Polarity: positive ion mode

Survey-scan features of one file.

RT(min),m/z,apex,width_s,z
5.29,494.127,2.2e3,5,-
5.29,495.138,5.6e2,4,-
5.29,214.181,3.8e2,4,-
5.29,331.082,2.1e2,7,-
5.29,1039.182,1.3e2,2,-
5.30,492.127,2.1e2,4,-
5.31,689.206,9.1e2,3,1
5.32,463.121,7.8e2,4,1
5.32,527.152,2.0e2,5,-
5.32,829.188,1.2e2,6,-
5.34,507.106,2.0e2,4,-
5.34,191.146,1.3e2,3,-
5.39,158.962,1.2e2,6,-
5.49,744.216,1.9e2,3,-
5.50,494.131,2.4e2,4,-
5.51,493.130,8.6e2,4,1
5.51,745.194,3.3e2,5,-
5.51,331.084,1.4e2,3,1
5.52,745.205,3.8e2,3,-
5.53,719.217,1.8e3,3,1
5.53,689.206,1.2e3,4,1
5.53,515.151,6.1e2,3,1
5.53,754.255,4.4e2,3,-
5.53,759.208,2.4e2,2,1
5.63,659.197,2.3e2,3,-
5.63,719.217,1.3e2,5,-
5.64,719.230,1.4e2,4,-
5.67,801.223,7.0e2,4,1
5.67,771.250,1.5e2,5,-
5.72,689.207,1.2e3,4,1
5.75,771.217,1.6e2,4,1
5.80,579.133,2.3e2,4,-
5.81,411.038,1.5e2,4,-
5.83,557.162,6.2e2,4,-
5.97,158.965,1.4e2,47,-
6.09,158.963,1.4e2,9,-
6.13,689.210,2.3e2,5,-
6.31,399.197,1.8e2,3,-
6.31,430.125,1.6e2,5,-
6.38,778.233,1.4e2,4,1
6.39,761.228,4.2e3,4,1
6.39,557.159,1.9e3,4,1
6.39,796.265,1.5e3,4,1
6.39,801.219,7.7e2,5,1
6.39,1579.403,3.0e2,4,-
6.39,873.177,2.8e2,5,1
6.39,1574.439,1.4e2,3,-
6.39,556.155,1.2e2,4,-
6.45,729.199,1.1e2,5,-
6.56,158.965,1.7e2,30,-
7.06,331.078,9.2e2,6,-
7.07,332.087,1.9e2,6,-
7.09,527.152,4.7e2,6,1
7.14,710.369,9.4e2,5,1
7.14,364.136,2.9e2,7,-
7.14,713.379,2.8e2,4,-
7.14,383.152,1.9e2,6,-
7.14,715.372,1.4e2,4,-
7.14,275.197,1.2e3,6,-
7.14,351.211,1.1e3,6,1
7.14,293.210,7.6e2,6,-
7.14,195.139,3.6e2,6,-
7.14,352.221,2.4e2,5,-
7.14,294.217,1.6e2,7,-
7.14,679.441,1.3e2,5,-
7.14,385.153,1.3e2,4,-
7.15,266.064,1.2e2,7,-
7.16,364.131,2.6e2,5,-
7.28,527.150,3.0e2,5,-
7.56,714.400,8.7e2,6,1
7.56,277.215,4.5e2,6,1
7.56,683.469,1.3e2,6,-
7.57,353.225,9.5e2,5,-
7.57,295.224,6.7e2,6,-
7.57,195.138,4.5e2,8,-
7.57,717.408,3.0e2,7,1
7.57,354.234,2.5e2,7,-
7.57,149.135,1.7e2,8,-
7.57,385.165,1.7e2,7,-
7.57,366.146,1.3e2,4,-
7.58,295.227,6.7e2,7,1
7.58,307.088,2.0e2,6,-
7.58,266.061,1.5e2,7,-
7.58,387.171,1.4e2,5,-
7.64,598.316,3.9e2,4,-
7.65,599.319,2.7e2,3,-
7.65,601.321,1.3e2,3,-
7.67,179.143,5.9e2,8,-
7.67,482.233,5.0e2,5,1
7.67,161.132,4.9e2,8,-
7.67,197.156,2.0e2,8,-
7.68,279.095,2.0e2,9,-
7.68,269.086,2.0e2,7,-
7.70,238.069,2.0e2,8,-
7.71,271.089,1.4e2,7,-
7.80,158.964,2.0e2,123,-
7.91,638.241,1.6e2,9,-
7.91,607.309,1.3e2,9,-
7.92,567.317,2.4e2,6,-
7.92,301.252,1.3e2,5,-
7.93,549.303,4.7e2,10,1
8.73,158.965,1.9e2,12,-
8.94,158.964,1.8e2,25,-
9.04,387.177,1.0e3,16,1
9.04,418.222,2.7e2,20,-
9.04,105.071,1.4e2,7,-
9.06,409.161,2.7e2,9,-
9.06,432.237,1.3e2,12,-
9.09,404.205,1.4e2,16,-
9.11,404.211,1.4e2,3,-
9.11,105.070,1.4e2,16,-
9.13,409.159,2.7e2,8,-
9.20,388.187,2.4e2,4,-
9.22,432.240,1.4e2,4,-
9.39,158.965,2.0e2,26,-
9.82,158.962,1.7e2,7,-
9.93,158.965,1.7e2,24,-
10.16,346.295,1.2e2,9,-
10.20,353.266,3.2e2,8,-
10.23,699.355,3.0e2,12,-
10.24,337.238,1.5e2,19,-
10.27,158.964,1.6e2,19,-
10.30,497.312,1.6e2,10,-
10.37,519.326,2.4e2,8,-
10.44,730.286,2.5e2,17,1
10.45,694.401,3.2e2,23,1
10.46,497.305,1.4e2,16,-
10.46,659.355,1.3e2,20,-
10.48,699.358,4.7e2,13,1
10.48,353.270,4.4e2,23,1
10.48,497.315,1.4e2,7,-
10.48,367.150,1.3e2,12,-
10.58,476.277,3.5e2,23,-
10.62,158.965,1.6e2,58,-
10.63,518.321,9.8e2,22,1
10.70,699.359,1.5e2,9,1
10.82,476.279,1.3e2,4,-
10.92,277.220,2.5e2,9,-
10.97,277.217,2.4e2,21,-
11.14,479.296,2.7e2,9,-
11.23,521.341,6.2e2,12,-
11.25,334.242,1.2e2,5,-
11.27,522.346,1.3e2,4,-
11.29,505.254,1.3e2,13,-
11.36,337.274,1.5e2,13,1
11.36,478.289,1.3e3,22,1
11.41,522.304,4.2e2,8,-
11.41,520.333,3.0e3,22,1
11.50,537.301,5.1e2,12,1
11.50,353.269,4.6e2,17,-
11.50,546.358,1.7e2,6,-
11.50,532.344,1.2e2,7,-
11.51,538.294,1.8e2,4,-
11.51,487.240,1.2e2,15,-
11.52,333.242,5.4e2,23,1
11.52,505.252,1.5e2,6,-
11.52,527.236,1.2e2,23,-
11.65,522.290,3.5e2,15,-
11.72,335.257,3.1e2,11,-
11.72,579.286,2.3e2,6,1
11.82,335.261,2.8e2,4,-
11.94,335.266,4.3e2,6,-
11.95,445.315,1.4e2,14,-
11.96,313.239,1.2e2,6,-
11.96,379.307,1.3e2,17,-
11.97,440.364,1.5e2,6,-
11.98,401.286,2.5e2,19,1
11.98,440.357,1.5e2,15,-
12.00,335.271,3.1e2,13,-
12.01,484.384,1.3e2,2,-
12.02,357.264,2.4e2,15,-
12.02,337.278,1.4e2,14,-
12.02,313.240,1.3e2,10,-
12.08,454.294,4.2e2,18,-
12.08,337.272,1.3e2,6,-
12.11,496.336,1.1e3,19,1
12.15,445.310,1.2e2,8,-
12.16,522.352,4.1e2,19,-
12.16,357.259,2.2e2,5,-
12.23,523.357,1.3e2,18,-
12.56,141.968,1.1e2,5,-
13.09,531.397,1.7e2,8,-
13.21,141.968,1.3e2,5,-
13.63,139.991,1.2e2,18,-
13.64,337.274,4.0e2,29,1
13.69,182.968,1.3e2,18,-
13.76,524.369,1.2e2,10,-
13.80,139.992,1.2e2,8,-
13.89,139.989,1.2e2,4,-
14.05,337.273,1.3e2,12,-
14.08,139.991,1.3e2,14,-
14.11,312.261,1.3e2,6,-
14.12,335.151,2.4e2,7,-
14.12,352.324,1.2e2,8,-
14.13,279.231,6.3e2,9,-
14.17,539.190,1.5e2,7,-
14.23,733.448,2.0e3,8,1
14.24,711.468,4.3e2,9,1
14.24,806.402,1.2e2,6,-
14.25,531.400,8.5e2,9,1
14.25,539.196,1.9e2,7,-
14.25,335.259,1.3e2,9,-
14.26,549.414,3.8e2,6,1
14.26,728.491,2.8e2,8,1
14.26,497.312,1.6e2,9,-
14.29,600.412,1.2e3,5,1
14.29,617.414,3.3e2,8,1
14.30,312.263,1.8e2,11,-
14.31,599.407,3.5e2,7,-
14.31,633.412,2.9e2,6,1
14.31,616.409,2.4e2,8,-
14.31,615.407,1.5e2,7,-
14.40,539.189,2.0e2,8,-
14.40,182.965,1.2e2,18,-
14.47,465.256,2.5e2,11,-
14.50,312.262,1.7e2,9,-
14.53,539.186,2.0e2,11,-
14.58,505.251,4.8e2,45,1
14.58,447.249,2.1e2,32,-
14.60,311.256,7.3e2,48,-
14.61,256.264,3.0e2,8,1
14.63,312.265,1.8e2,13,-
14.64,539.189,2.0e2,21,-
14.64,312.260,1.8e2,6,1
14.66,637.303,5.4e2,4,1
14.66,659.287,2.3e2,5,1
14.67,654.331,1.2e2,5,-
14.68,465.260,2.6e2,42,-
14.69,731.432,4.4e2,12,1
14.69,529.385,1.6e2,9,-
14.70,726.478,1.4e2,8,1
14.72,506.253,1.3e2,12,-
14.86,282.278,3.6e2,7,-
14.98,376.318,1.7e2,4,-
14.99,339.169,1.3e2,6,-
15.00,339.164,1.4e2,7,-
15.02,282.282,1.5e2,2,-
15.05,282.280,1.4e2,5,-
15.05,223.992,1.2e2,22,-
15.06,735.466,1.3e2,8,-
15.15,141.982,1.9e2,6,-
15.15,223.990,1.3e2,10,-
15.16,182.967,1.7e2,14,-
15.17,140.995,1.4e2,28,-
15.19,143.963,1.8e2,22,-
15.20,139.989,3.2e2,57,-
15.22,591.258,3.9e2,6,-
15.22,113.016,1.2e2,47,-
15.22,550.530,1.2e2,15,-
15.23,100.508,3.0e2,45,-
15.24,182.964,1.6e2,5,-
15.25,111.015,1.1e3,65,-
15.25,589.240,2.4e2,6,1
15.25,111.521,2.1e2,54,-
15.25,141.982,1.9e2,7,-
15.26,589.247,2.4e2,5,1
15.27,112.518,1.2e2,48,-
15.28,112.015,5.8e2,58,-
15.31,593.270,1.9e3,5,1
15.35,182.968,1.6e2,16,-
15.36,184.988,2.1e2,47,-
15.41,550.534,1.3e2,6,-
15.41,552.551,1.3e2,8,-
15.42,566.556,1.4e2,15,-
15.46,554.552,1.2e2,3,-
15.48,536.510,1.2e2,6,-
15.49,538.522,1.2e2,3,-
15.51,566.557,1.3e2,3,-
15.53,562.533,1.2e2,11,-
15.54,140.997,1.2e2,14,-
15.57,594.596,1.2e2,5,-
15.61,608.595,1.2e2,6,-
15.61,554.551,1.2e2,8,-
15.61,604.578,1.2e2,9,-
15.63,590.561,1.3e2,11,-
15.63,606.591,1.3e2,13,-
15.66,562.528,1.3e2,9,-
15.67,552.546,1.6e2,43,-
15.67,634.620,1.2e2,6,-
15.68,406.327,4.9e2,6,1
15.68,338.342,2.8e2,8,1
15.68,540.546,1.2e2,12,-
15.68,554.562,1.4e2,15,-
15.69,578.553,1.5e2,4,-
15.71,622.615,1.3e2,7,-
15.73,580.570,1.5e2,4,-
15.74,554.554,1.5e2,4,-
15.75,564.545,1.8e2,66,-
15.75,538.538,1.4e2,4,-
15.76,592.579,1.7e2,22,-
15.76,550.530,1.6e2,17,-
15.76,538.530,1.5e2,29,-
15.76,536.512,1.3e2,15,-
15.79,395.223,3.1e2,5,-
15.79,578.562,1.8e2,50,-
15.79,590.555,1.5e2,11,-
15.79,568.577,1.4e2,5,-
15.80,620.602,1.4e2,25,-
15.82,566.554,1.6e2,3,-
15.82,594.591,1.5e2,12,-
15.83,576.544,1.4e2,21,-
15.84,596.593,1.2e2,7,-
15.85,568.573,1.7e2,32,-
15.85,606.588,1.5e2,41,-
15.85,554.564,1.3e2,3,-
15.86,566.562,1.8e2,26,-
15.88,610.614,1.2e2,14,-
15.90,538.536,1.3e2,5,-
15.90,634.616,1.2e2,7,-
15.90,594.597,1.6e2,6,-
15.92,580.578,1.7e2,17,-
15.92,582.578,1.4e2,4,-
15.92,622.622,1.3e2,12,-
15.94,608.599,1.6e2,15,-
15.95,284.293,8.9e2,4,-
15.95,580.572,1.5e2,2,-
15.98,594.589,1.6e2,7,1
15.98,590.561,1.5e2,28,-
15.99,604.580,1.4e2,25,-
15.99,582.590,1.3e2,5,-
16.00,592.574,1.7e2,24,-
16.00,618.591,1.4e2,16,-
16.01,600.402,1.4e2,6,-
16.01,312.317,1.8e2,5,-
16.01,580.575,1.7e2,11,-
16.01,620.608,1.6e2,8,-
16.02,311.309,1.1e3,6,-
16.02,367.283,4.2e2,4,-
16.02,293.285,2.6e2,5,-
16.03,310.287,2.7e3,3,-
16.05,582.581,1.4e2,5,-
16.06,554.559,1.4e2,8,-
16.06,538.523,1.3e2,11,-
16.07,604.568,1.4e2,4,1
16.07,636.637,1.2e2,9,-
16.08,662.644,1.3e2,4,-
16.08,648.634,1.3e2,12,-
16.12,582.589,1.3e2,6,1
16.12,650.653,1.2e2,8,-
16.12,596.600,1.2e2,10,-
16.13,576.541,1.2e2,19,-
16.14,552.544,1.4e2,3,-
16.17,618.596,1.3e2,3,-
16.17,336.320,1.3e3,4,-
16.17,319.299,3.9e2,4,-
16.17,337.328,3.7e2,4,1
16.17,290.213,1.4e2,4,-
16.18,620.610,1.5e2,5,-
16.18,622.620,1.5e2,13,-
16.19,566.555,1.5e2,5,-
16.19,604.575,1.3e2,14,-
16.20,638.645,1.2e2,5,-
16.21,578.557,1.6e2,30,-
16.21,608.605,1.5e2,14,-
16.23,580.578,1.7e2,14,-
16.23,634.626,1.3e2,12,-
16.23,582.585,1.3e2,15,-
16.23,608.598,1.4e2,4,-
16.24,592.566,1.5e2,5,1
16.25,552.541,1.5e2,6,-
16.26,620.602,1.5e2,3,-
16.28,594.591,1.7e2,46,-
16.30,636.631,1.3e2,3,-
16.30,622.618,1.2e2,10,-
16.31,607.287,5.1e2,4,1
16.31,648.640,1.2e2,22,-
16.32,596.604,1.2e2,12,-
16.33,592.577,1.8e2,17,-
16.33,620.613,1.4e2,5,-
16.34,608.603,1.4e2,4,-
16.34,632.608,1.3e2,16,-
16.34,590.566,1.2e2,6,-
16.36,566.560,1.7e2,7,-
16.36,620.606,1.6e2,12,-
16.39,604.576,1.4e2,14,-
16.39,578.566,1.4e2,6,-
16.39,564.538,1.3e2,10,-
16.40,566.555,1.5e2,4,-
16.40,568.578,1.2e2,4,-
16.44,606.589,1.6e2,7,1
16.45,646.617,1.3e2,16,-
16.48,634.617,1.4e2,16,-
16.49,580.573,1.4e2,17,-
16.50,564.544,1.2e2,9,-
16.51,590.556,1.3e2,4,-
16.53,324.329,2.2e2,4,-
16.54,636.628,1.2e2,3,-
16.56,582.591,1.2e2,8,-
16.57,618.583,1.4e2,16,-
16.57,606.594,1.3e2,5,-
16.61,634.624,1.2e2,5,-
16.61,578.564,1.4e2,4,-
16.62,101.070,1.6e2,72,-
16.64,592.571,1.4e2,10,-
16.64,606.584,1.4e2,3,-
16.66,413.260,1.9e3,4,1
16.66,391.282,5.4e2,4,-
16.66,803.537,3.0e2,3,-
16.66,636.628,1.4e2,3,-
16.66,578.551,1.2e2,3,-
